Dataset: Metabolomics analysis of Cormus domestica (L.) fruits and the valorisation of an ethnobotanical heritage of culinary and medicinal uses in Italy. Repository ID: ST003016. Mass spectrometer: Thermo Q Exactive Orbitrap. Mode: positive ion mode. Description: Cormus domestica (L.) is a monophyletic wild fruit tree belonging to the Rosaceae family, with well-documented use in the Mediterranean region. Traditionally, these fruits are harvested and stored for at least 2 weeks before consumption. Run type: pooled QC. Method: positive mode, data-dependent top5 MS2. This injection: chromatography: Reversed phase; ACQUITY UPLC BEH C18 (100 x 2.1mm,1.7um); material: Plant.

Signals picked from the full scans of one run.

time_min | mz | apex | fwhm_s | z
7.49 | 429.246 | 9.3e5 | 4 | -
7.49 | 349.162 | 6.5e5 | 10 | -
7.51 | 701.493 | 2.4e6 | 4 | 2
7.51 | 255.156 | 1.7e6 | 6 | -
7.51 | 281.136 | 1.6e6 | 4 | -
7.51 | 365.193 | 1.3e6 | 8 | 1
7.51 | 679.511 | 1.1e6 | 3 | 2
7.51 | 690.502 | 8.6e5 | 3 | 2
7.51 | 259.154 | 6.3e5 | 3 | -
7.52 | 275.161 | 1.4e6 | 6 | -
7.52 | 221.151 | 1.4e6 | 4 | -
7.52 | 336.289 | 7.7e5 | 9 | -
7.53 | 237.146 | 2.6e6 | 4 | -
7.53 | 253.180 | 1.2e6 | 7 | -
7.53 | 151.148 | 9.1e5 | 3 | -
7.53 | 229.180 | 6.7e5 | 4 | -
7.53 | 193.120 | 6.4e5 | 6 | -
7.55 | 265.177 | 3.2e6 | 6 | 1
7.56 | 369.188 | 5.9e6 | 8 | 1
7.56 | 241.141 | 2.3e6 | 5 | -
7.56 | 272.258 | 8.1e5 | 8 | -
7.57 | 163.039 | 3.9e6 | 4 | -
7.57 | 181.049 | 3.4e6 | 4 | -
7.57 | 263.161 | 2.7e6 | 4 | 1
7.57 | 385.219 | 1.7e6 | 5 | -
7.57 | 199.130 | 1.5e6 | 6 | -
7.57 | 268.154 | 1.3e6 | 3 | -
7.57 | 471.220 | 7.4e5 | 6 | -
7.57 | 211.130 | 6.1e5 | 5 | -
7.59 | 115.039 | 1.0e6 | 15 | -
7.60 | 281.172 | 4.5e6 | 9 | 1
7.60 | 265.141 | 1.8e6 | 5 | -
7.60 | 162.991 | 1.5e6 | 6 | -
7.60 | 736.053 | 1.0e6 | 4 | 2
7.60 | 225.148 | 1.0e6 | 4 | -
7.60 | 141.127 | 9.1e5 | 7 | -
7.60 | 188.201 | 8.5e5 | 3 | -
7.62 | 758.035 | 2.1e6 | 5 | 2
7.62 | 173.165 | 1.3e6 | 3 | -
7.62 | 747.044 | 8.5e5 | 4 | 2
7.63 | 172.169 | 1.3e6 | 4 | -
7.63 | 197.114 | 7.8e5 | 4 | -
7.63 | 209.154 | 7.4e5 | 5 | -
7.63 | 259.130 | 6.2e5 | 3 | -
7.63 | 229.143 | 5.8e5 | 11 | -
7.64 | 395.167 | 1.7e6 | 4 | -
7.66 | 239.125 | 2.0e6 | 5 | -
7.66 | 221.114 | 9.4e5 | 5 | -
7.66 | 228.232 | 7.2e5 | 4 | -
7.66 | 246.242 | 6.3e5 | 3 | -
7.67 | 335.183 | 1.3e6 | 13 | 1
7.67 | 293.136 | 1.2e6 | 4 | -
7.68 | 447.220 | 1.4e6 | 4 | -
7.70 | 162.991 | 1.4e6 | 5 | -
7.70 | 528.732 | 9.8e5 | 4 | 3
7.71 | 151.148 | 4.0e6 | 3 | -
7.71 | 229.180 | 3.1e6 | 3 | -
7.71 | 814.577 | 2.0e6 | 5 | 2
7.71 | 169.158 | 1.7e6 | 3 | -
7.71 | 215.164 | 1.5e6 | 4 | -
7.71 | 197.154 | 1.0e6 | 9 | -
7.71 | 550.714 | 9.8e5 | 3 | 3
7.71 | 115.039 | 9.4e5 | 33 | -
7.71 | 232.190 | 8.5e5 | 3 | -
7.71 | 803.586 | 7.3e5 | 3 | 2
7.71 | 792.595 | 7.2e5 | 4 | 2
7.72 | 369.225 | 6.7e5 | 15 | -
7.72 | 348.289 | 5.6e5 | 4 | -
7.74 | 186.221 | 1.9e6 | 4 | -
7.74 | 143.033 | 9.7e5 | 15 | -
7.74 | 363.177 | 7.2e5 | 10 | -
7.74 | 183.138 | 7.0e5 | 26 | -
7.75 | 263.162 | 2.0e6 | 4 | -
7.75 | 233.151 | 1.1e6 | 3 | -
7.75 | 437.214 | 7.3e5 | 6 | -
7.75 | 193.159 | 6.5e5 | 4 | -
7.75 | 185.153 | 6.2e5 | 15 | -
7.76 | 244.227 | 1.2e6 | 4 | -
7.78 | 239.161 | 3.9e6 | 4 | -
7.78 | 241.141 | 1.8e6 | 9 | -
7.78 | 247.130 | 6.1e5 | 3 | -
7.79 | 223.168 | 1.9e6 | 6 | -
7.79 | 261.146 | 1.2e6 | 7 | -
7.79 | 566.427 | 1.1e6 | 5 | 3
7.79 | 588.409 | 1.1e6 | 4 | 3
7.79 | 871.119 | 8.3e5 | 4 | 2
7.79 | 205.158 | 7.6e5 | 6 | -
7.79 | 573.754 | 5.6e5 | 3 | 3
7.80 | 237.185 | 1.4e6 | 6 | -
7.80 | 274.274 | 5.6e5 | 5 | -
7.82 | 255.195 | 3.9e6 | 4 | 1
7.82 | 539.209 | 1.3e6 | 3 | -
7.82 | 325.162 | 9.8e5 | 5 | -
7.82 | 300.253 | 9.6e5 | 5 | -
7.82 | 272.222 | 5.5e5 | 5 | -
7.83 | 125.986 | 4.3e6 | 28 | -
7.83 | 172.206 | 9.7e5 | 3 | -
7.83 | 321.203 | 7.7e5 | 5 | -
7.84 | 277.141 | 2.9e6 | 4 | -
7.84 | 255.159 | 2.6e6 | 4 | -
7.84 | 162.991 | 1.4e6 | 15 | -
7.84 | 184.985 | 1.3e6 | 178 | -
7.86 | 141.958 | 3.2e6 | 75 | -
7.86 | 256.046 | 1.9e6 | 4 | -
7.86 | 278.028 | 1.9e6 | 4 | -
7.86 | 626.104 | 1.2e6 | 3 | 3
7.86 | 334.274 | 8.5e5 | 4 | -
7.86 | 604.122 | 8.2e5 | 4 | 3
7.86 | 611.783 | 7.7e5 | 3 | -
7.86 | 172.169 | 6.1e5 | 4 | -
7.89 | 267.193 | 3.0e6 | 4 | -
7.89 | 246.242 | 8.0e5 | 3 | -
7.89 | 227.104 | 5.7e5 | 3 | -
7.90 | 423.235 | 9.3e5 | 11 | -
7.90 | 336.289 | 8.4e5 | 4 | -
7.90 | 339.214 | 6.1e5 | 30 | -
7.91 | 244.191 | 7.1e6 | 4 | -
7.91 | 226.180 | 4.7e6 | 4 | -
7.91 | 289.177 | 6.2e5 | 4 | -
7.93 | 187.180 | 8.1e5 | 3 | -
7.93 | 663.799 | 5.9e5 | 3 | 3
7.94 | 211.130 | 1.6e6 | 4 | -
7.94 | 202.216 | 1.4e6 | 3 | -
7.94 | 297.196 | 6.8e5 | 9 | -
7.95 | 351.177 | 2.4e6 | 9 | 1
7.95 | 249.185 | 1.7e6 | 4 | -
7.95 | 210.999 | 1.1e6 | 3 | -
7.95 | 271.167 | 1.0e6 | 3 | -
7.97 | 346.310 | 6.4e6 | 9 | 1
7.97 | 262.033 | 2.5e6 | 5 | -
7.97 | 237.146 | 2.4e6 | 6 | 1
7.97 | 240.051 | 1.5e6 | 3 | -
7.97 | 229.180 | 1.0e6 | 6 | -
7.97 | 367.209 | 8.7e5 | 54 | -
7.98 | 228.196 | 6.6e6 | 4 | 1
7.98 | 250.177 | 6.1e6 | 4 | 1
7.98 | 247.130 | 2.1e6 | 4 | -
7.98 | 228.232 | 1.1e6 | 4 | -
7.98 | 225.148 | 1.1e6 | 6 | -
7.98 | 360.289 | 6.0e5 | 3 | -
7.98 | 266.151 | 5.7e5 | 3 | -
7.99 | 279.093 | 5.5e6 | 4 | 1
7.99 | 301.075 | 3.5e6 | 4 | 1
7.99 | 165.127 | 1.5e6 | 4 | -
7.99 | 249.146 | 8.1e5 | 7 | -
7.99 | 323.146 | 6.5e5 | 7 | -
8.01 | 125.986 | 4.6e6 | 10 | -
8.01 | 447.292 | 1.5e6 | 7 | 1
8.01 | 288.989 | 8.4e5 | 222 | -
8.03 | 141.958 | 3.2e6 | 13 | -
8.03 | 295.188 | 2.0e6 | 5 | -
8.03 | 225.196 | 1.1e6 | 3 | -
8.05 | 226.122 | 2.6e6 | 3 | -
8.05 | 248.104 | 2.4e6 | 3 | 1
8.05 | 323.183 | 9.9e5 | 12 | -
8.05 | 349.198 | 9.5e5 | 23 | -
8.05 | 335.219 | 8.8e5 | 5 | -
8.05 | 347.182 | 8.3e5 | 11 | -
8.05 | 198.185 | 8.0e5 | 4 | -
8.05 | 317.172 | 5.8e5 | 8 | -
8.05 | 186.981 | 5.8e5 | 128 | -
8.06 | 194.151 | 3.6e6 | 3 | -
8.07 | 158.012 | 5.9e6 | 121 | -
8.07 | 125.986 | 4.7e6 | 4 | -
8.07 | 223.168 | 1.7e6 | 6 | -
8.07 | 321.167 | 8.5e5 | 5 | -
8.07 | 172.988 | 5.9e5 | 156 | -
8.09 | 239.125 | 5.6e6 | 4 | 1
8.09 | 217.143 | 2.5e6 | 5 | -
8.09 | 383.167 | 1.4e6 | 4 | -
8.09 | 363.214 | 7.5e5 | 9 | -
8.09 | 225.185 | 7.4e5 | 13 | -
8.09 | 143.996 | 7.0e5 | 219 | -
8.10 | 261.146 | 2.1e6 | 4 | -
8.10 | 245.151 | 2.0e6 | 6 | 1
8.10 | 162.991 | 1.5e6 | 11 | -
8.10 | 247.167 | 1.4e6 | 6 | -
8.10 | 207.174 | 9.3e5 | 9 | -
8.11 | 125.986 | 4.6e6 | 57 | -
8.11 | 346.310 | 3.9e6 | 3 | -
8.11 | 267.193 | 2.1e6 | 4 | -
8.11 | 105.033 | 1.3e6 | 3 | -
8.11 | 239.163 | 1.2e6 | 6 | -
8.11 | 362.305 | 1.0e6 | 4 | -
8.11 | 205.158 | 7.6e5 | 4 | -
8.11 | 221.153 | 6.8e5 | 5 | -
8.13 | 129.052 | 4.5e6 | 102 | -
8.13 | 251.161 | 2.7e6 | 4 | -
8.13 | 281.209 | 8.1e5 | 4 | -
8.14 | 173.985 | 5.3e6 | 79 | 1
8.14 | 291.156 | 2.1e6 | 4 | -
8.14 | 269.174 | 1.6e6 | 4 | -
8.14 | 317.136 | 1.2e6 | 3 | -
8.14 | 243.195 | 1.0e6 | 5 | -
8.14 | 247.130 | 9.1e5 | 4 | -
8.14 | 207.138 | 7.0e5 | 3 | -
8.16 | 348.326 | 5.9e6 | 8 | 1
8.16 | 319.188 | 1.2e6 | 9 | -
8.16 | 160.005 | 1.1e6 | 168 | -
8.16 | 527.334 | 1.1e6 | 6 | -
